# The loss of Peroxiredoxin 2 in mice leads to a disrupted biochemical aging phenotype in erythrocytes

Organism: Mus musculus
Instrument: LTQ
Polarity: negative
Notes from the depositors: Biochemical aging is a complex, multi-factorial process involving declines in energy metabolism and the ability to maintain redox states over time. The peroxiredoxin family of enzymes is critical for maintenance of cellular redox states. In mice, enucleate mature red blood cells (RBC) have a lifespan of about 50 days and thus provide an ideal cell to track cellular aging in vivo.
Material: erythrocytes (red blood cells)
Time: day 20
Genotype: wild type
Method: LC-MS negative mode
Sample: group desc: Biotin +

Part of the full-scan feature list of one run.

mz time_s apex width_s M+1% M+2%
497.1 325 6.1e3 4 - -
501.3 325 5.6e3 2 - -
590.4 325 5.2e3 6 - -
639.1 325 4.9e3 8 - -
262.3 325 4.2e3 5 - -
508.9 325 3.9e3 3 - -
516.4 325 3.7e3 2 - -
725.6 325 3.5e3 4 - -
604.9 325 3.3e3 7 - -
584.4 325 3.2e3 2 - -
628.4 325 2.9e3 3 - -
752.7 325 2.2e3 3 - -
583.1 326 1.2e4 2 - -
357.4 326 9.9e3 3 - -
722.5 326 9.8e3 8 - -
637.0 326 9.5e3 3 - -
558.7 326 7.9e3 4 - -
387.2 326 7.8e3 3 - -
383.3 326 7.5e3 7 - -
377.4 326 6.4e3 3 - -
408.3 326 6.1e3 2 - -
671.3 326 5.4e3 5 - -
708.8 326 5.1e3 8 - -
698.4 326 4.9e3 2 - -
376.4 326 4.5e3 6 - -
721.8 326 3.4e3 3 - -
733.6 326 2.9e3 6 - -
348.5 326 1.2e4 2 - -
861.3 326 1.1e4 8 - -
719.6 326 9.9e3 5 - -
664.2 326 8.0e3 3 - -
667.9 326 6.8e3 2 - -
144.2 326 6.7e3 14 - -
557.4 326 4.9e3 7 - -
467.0 326 4.8e3 5 - -
669.8 326 4.8e3 4 - -
779.2 326 3.9e3 4 - -
156.4 326 2.8e3 4 - -
625.1 326 2.7e3 4 - -
736.3 326 2.6e3 5 - -
477.5 327 8.7e3 2 - -
432.2 327 7.0e3 3 - -
470.4 327 6.6e3 2 - -
478.9 327 5.3e3 3 - -
180.2 327 4.9e3 10 - -
708.4 327 3.7e3 5 - -
440.3 327 1.2e4 3 - -
307.3 327 9.3e3 5 - -
337.3 327 9.2e3 2 - -
471.3 327 7.6e3 2 - -
668.7 327 4.8e3 4 - -
731.4 327 4.8e3 2 - -
323.7 327 4.7e3 3 - -
894.5 327 4.5e3 3 - -
570.2 327 4.2e3 5 - -
537.4 327 4.0e3 6 - -
264.3 327 3.7e3 9 - -
674.3 327 3.0e3 4 - -
260.2 327 2.9e3 5 - -
758.5 327 2.4e3 3 - -
414.1 327 9.9e3 2 - -
858.4 327 9.8e3 5 - -
638.0 327 7.0e3 5 - -
435.3 327 4.3e3 4 - -
563.5 327 3.7e3 3 - -
593.4 327 3.6e3 4 - -
768.5 327 2.6e3 3 - -
373.4 328 1.1e4 9 - -
466.4 328 6.2e3 7 - -
290.3 328 5.7e3 2 - -
322.5 328 5.1e3 3 - -
398.7 328 1.2e4 9 - -
550.5 328 1.1e4 2 - -
607.4 328 9.9e3 5 - -
149.2 328 7.4e3 15 - -
573.4 328 5.8e3 2 - -
647.5 328 4.3e3 5 - -
419.4 329 8.0e3 2 - -
665.5 329 6.6e3 1 - -
418.3 329 6.0e3 2 - -
572.6 329 6.0e3 3 - -
746.6 329 5.1e3 4 - -
694.2 329 5.1e3 6 - -
558.5 329 4.1e3 5 - -
128.2 329 4.0e3 12 - -
596.1 329 3.3e3 3 - -
724.7 329 3.0e3 3 - -
382.4 329 1.2e4 2 - -
367.3 329 1.1e4 6 - -
538.7 329 1.0e4 1 - -
584.1 329 9.4e3 2 - -
806.1 329 7.8e3 3 - -
863.1 329 7.2e3 2 - -
556.4 329 7.2e3 3 - -
479.4 329 7.1e3 9 - -
670.7 329 4.6e3 2 - -
868.4 329 4.5e3 7 - -
193.2 329 4.2e3 15 - -
643.1 329 3.4e3 3 - -
725.2 329 3.2e3 4 - -
